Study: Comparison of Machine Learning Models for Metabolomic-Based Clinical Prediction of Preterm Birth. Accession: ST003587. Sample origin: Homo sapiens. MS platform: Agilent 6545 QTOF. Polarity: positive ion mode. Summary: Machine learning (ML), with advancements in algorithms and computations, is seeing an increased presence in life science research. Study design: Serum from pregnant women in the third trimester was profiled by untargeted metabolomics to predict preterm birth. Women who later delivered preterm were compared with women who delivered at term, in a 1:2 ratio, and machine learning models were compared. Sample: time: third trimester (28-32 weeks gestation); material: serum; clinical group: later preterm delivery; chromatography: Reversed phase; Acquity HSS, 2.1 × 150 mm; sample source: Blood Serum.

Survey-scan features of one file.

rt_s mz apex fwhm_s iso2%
453 484.292 6.2e3 9 -
453 337.161 5.3e3 4 -
453 396.239 4.7e3 9 -
453 550.331 3.4e3 10 -
453 244.262 1.7e3 5 -
453 813.516 1.4e3 9 -
453 473.300 1.2e3 9 -
453 495.314 9.3e2 9 -
453 506.806 2.7e3 8 -
453 293.137 1.7e3 8 -
453 481.814 1.5e3 10 -
453 503.827 1.3e3 9 -
453 525.840 1.2e3 10 -
453 682.440 9.9e2 9 -
453 726.467 9.5e2 9 -
453 857.542 9.0e2 10 -
453 616.871 7.9e2 8 -
454 418.252 5.9e3 9 -
454 184.169 3.2e3 4 -
454 459.801 1.5e3 9 -
454 385.249 8.0e2 9 -
454 528.318 4.4e3 9 -
454 572.344 2.6e3 9 -
454 506.305 5.1e3 9 -
454 725.463 2.9e3 9 -
454 594.357 2.0e3 9 -
454 447.255 1.9e3 17 -
454 309.144 1.6e3 6 -
454 482.315 8.4e2 8 -
454 517.326 8.0e2 9 -
455 681.437 3.2e3 9 -
455 374.226 2.7e3 9 -
455 637.411 2.6e3 9 -
455 302.213 1.5e3 3 -
455 451.287 1.1e3 10 -
455 547.853 9.9e2 9 -
455 393.187 8.4e2 5 -
455 437.788 1.4e3 9 -
455 616.370 1.2e3 9 -
456 259.093 2.0e3 4 -
